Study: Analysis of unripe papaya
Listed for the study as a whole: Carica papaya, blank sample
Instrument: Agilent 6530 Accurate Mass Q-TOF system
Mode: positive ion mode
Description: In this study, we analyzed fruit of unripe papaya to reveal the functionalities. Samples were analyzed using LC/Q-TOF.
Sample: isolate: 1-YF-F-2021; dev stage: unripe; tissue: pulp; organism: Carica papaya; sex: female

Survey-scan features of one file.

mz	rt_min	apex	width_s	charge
59.051	24.10	2.1e3	10	-
277.087	24.10	5.4e3	2	-
141.959	24.11	4.9e3	5	-
151.037	24.11	4.1e3	2	-
125.987	24.19	3.4e3	24	-
111.010	24.19	2.0e3	21	-
343.295	24.20	2.6e3	4	-
112.007	24.21	1.8e3	29	-
141.959	24.24	4.3e3	5	-
223.986	24.25	1.6e3	1	-
143.001	24.28	2.0e3	17	-
278.087	24.29	2.2e3	7	-
256.157	24.30	3.1e3	3	-
121.051	24.31	2.7e3	3	-
307.102	24.31	3.8e3	7	-
123.044	24.32	3.8e3	7	-
118.093	24.33	2.1e3	8	-
256.154	24.34	3.3e3	8	-
271.172	24.34	1.6e3	4	-
922.010	24.35	3.6e3	5	-
121.051	24.35	2.5e3	1	-
168.050	24.35	2.5e3	11	-
84.960	24.38	2.7e3	116	-
239.247	24.44	2.1e3	2	-
143.001	24.44	2.0e3	9	-
206.146	24.46	5.0e3	6	1
127.023	24.46	4.0e3	38	-
223.988	24.46	1.8e3	14	-
111.011	24.48	1.9e3	17	-
199.179	24.49	2.3e3	6	1
125.985	24.50	2.7e3	1	-
270.173	24.51	2.6e3	2	-
223.988	24.53	1.6e3	7	-
168.051	24.54	2.3e3	3	-
143.000	24.57	1.9e3	10	-
125.987	24.58	3.4e3	37	-
277.086	24.58	2.4e3	6	-
163.129	24.64	5.6e3	16	-
229.200	24.66	2.7e3	4	-
141.958	24.67	5.0e3	69	-
168.050	24.67	2.6e3	13	-
286.271	24.68	2.2e3	3	-
225.194	24.69	2.1e3	5	-
240.131	24.70	2.6e3	7	-
229.197	24.74	4.2e3	5	-
266.154	24.74	1.8e3	1	-
127.026	24.75	3.8e3	3	-
277.087	24.76	1.7e3	2	-
112.007	24.76	1.8e3	48	-
250.177	24.76	2.8e3	15	-
301.285	24.77	3.2e3	6	-
164.079	24.77	1.7e3	5	-
266.152	24.80	2.4e3	13	-
168.051	24.83	2.5e3	13	-
277.084	24.84	2.0e3	15	-
230.248	24.86	4.4e3	5	-
223.989	24.86	2.1e3	10	-
143.001	24.90	2.0e3	25	-
192.138	24.91	4.5e3	3	-
352.251	24.91	1.7e3	4	-
270.171	24.93	1.9e3	19	-
240.133	24.98	1.9e3	12	-
163.130	24.98	5.0e3	14	1
290.270	24.99	1.6e3	2	-
254.140	25.00	2.2e3	6	-
168.049	25.00	2.1e3	1	-
164.080	25.00	2.0e3	15	-
922.010	25.03	4.6e3	1	1
121.051	25.03	2.6e3	1	-
143.001	25.05	1.9e3	7	-
164.080	25.07	1.8e3	4	-
127.024	25.09	4.2e3	23	-
97.968	25.11	1.7e3	9	-
205.143	25.13	1.8e3	8	-
112.008	25.14	1.7e3	14	-
223.989	25.15	1.8e3	11	-
240.132	25.18	2.0e3	14	-
261.110	25.18	4.6e3	13	-
205.144	25.20	1.6e3	10	-
223.987	25.23	1.6e3	1	-
168.051	25.23	2.5e3	19	-
261.107	25.24	4.4e3	3	-
223.986	25.27	1.6e3	2	-
143.001	25.27	2.0e3	17	-
112.005	25.27	1.6e3	4	-
387.179	25.29	3.2e3	5	-
223.064	25.32	5.1e3	6	-
272.257	25.34	3.8e3	5	1
168.048	25.35	2.2e3	2	-
238.113	25.35	2.9e3	3	-
163.130	25.37	4.8e3	19	-
254.136	25.38	4.6e3	2	1
112.009	25.39	1.8e3	3	-
127.023	25.40	4.0e3	18	-
141.959	25.41	4.7e3	4	-
240.130	25.42	2.2e3	6	-
223.987	25.43	1.7e3	10	-
168.049	25.45	2.6e3	4	-
112.007	25.45	1.7e3	12	-
228.194	25.46	1.9e3	4	-
261.108	25.47	3.9e3	4	1
111.010	25.47	1.9e3	61	-
184.136	25.49	2.5e3	1	1
237.114	25.49	3.0e3	3	-
168.051	25.51	2.5e3	6	-
184.134	25.51	1.6e3	3	-
223.989	25.52	1.8e3	19	-
59.051	25.52	1.9e3	10	-
125.987	25.54	3.2e3	53	-
117.091	25.55	1.7e3	22	-
112.007	25.56	1.6e3	10	-
228.196	25.56	2.4e3	20	-
200.238	25.56	2.3e3	6	-
288.291	25.57	1.9e3	3	-
237.114	25.57	2.0e3	12	-
288.288	25.57	1.6e3	3	1
143.001	25.59	2.0e3	25	-
163.131	25.62	4.5e3	22	-
205.143	25.62	1.6e3	10	-
267.195	25.71	3.1e3	6	1
258.244	25.78	3.0e3	4	-
168.052	25.81	2.2e3	4	-
228.198	25.82	1.8e3	3	-
415.042	25.83	2.2e3	1	-
237.112	25.83	1.6e3	7	-
168.049	25.83	2.6e3	25	-
141.958	25.86	4.6e3	29	-
387.179	25.87	1.8e3	8	-
163.131	25.89	4.4e3	10	-
261.110	25.89	3.8e3	17	1
151.035	25.93	4.9e3	114	-
923.016	25.93	1.9e3	2	-
228.197	25.93	1.9e3	2	-
228.194	25.94	1.8e3	9	-
373.061	25.94	1.7e3	15	-
225.194	25.96	2.4e3	6	-
223.988	25.97	2.1e3	10	-
127.024	25.97	4.0e3	32	-
112.007	25.98	1.8e3	23	-
111.009	25.98	1.9e3	13	-
127.012	26.03	3.4e3	1	-
84.949	26.04	2.4e3	2	-
214.251	26.07	2.9e3	2	1
84.960	26.07	2.2e3	10	-
147.064	26.08	2.2e3	6	-
268.125	26.09	2.8e3	6	-
433.236	26.09	2.3e3	7	1
455.152	26.09	2.4e3	5	-
795.331	26.09	1.8e3	4	-
431.214	26.10	5.0e3	7	-
129.053	26.10	2.2e3	7	-
407.213	26.10	2.0e3	5	-
790.374	26.10	2.4e3	4	1
369.167	26.11	5.3e3	5	1
430.204	26.11	1.8e3	7	-
488.261	26.11	2.2e3	5	1
205.078	26.11	2.4e3	5	-
811.304	26.12	1.9e3	4	-
514.244	26.12	2.7e3	8	-
373.058	26.13	1.6e3	7	-
178.121	26.13	5.4e3	7	1
143.000	26.13	1.9e3	9	-
141.957	26.15	4.0e3	9	-
125.986	26.16	2.7e3	9	-
112.006	26.17	1.6e3	9	-
168.049	26.17	2.6e3	9	-
223.986	26.17	1.8e3	4	-
151.020	26.18	3.8e3	3	-
84.951	26.19	2.5e3	3	-
228.193	26.19	1.7e3	8	-
127.059	26.20	5.6e3	3	-
125.974	26.20	2.8e3	3	-
163.114	26.21	4.1e3	3	-
141.944	26.21	3.8e3	3	-
127.011	26.21	3.2e3	3	-
127.016	26.22	3.2e3	2	-
151.027	26.23	4.2e3	3	-
168.040	26.23	2.2e3	3	-
219.163	26.23	2.0e3	1	-
163.122	26.23	3.8e3	1	1
141.951	26.24	4.4e3	3	-
125.980	26.25	3.0e3	4	-
127.019	26.25	3.4e3	2	-
142.992	26.26	1.6e3	3	-
230.246	26.29	5.8e3	3	-
409.159	26.29	2.0e3	4	-
373.058	26.30	1.9e3	3	-
141.958	26.30	3.7e3	3	-
261.108	26.30	2.9e3	3	-
142.999	26.30	1.7e3	3	-
228.194	26.30	1.7e3	3	-
112.006	26.32	2.0e3	3	-
228.266	26.33	3.9e3	3	-
125.986	26.34	2.9e3	12	-
418.214	26.34	1.6e3	2	-
388.180	26.36	1.6e3	7	-
141.957	26.37	4.5e3	14	-
261.104	26.37	3.7e3	2	-
171.145	26.37	1.6e3	9	-
151.033	26.37	4.6e3	14	-
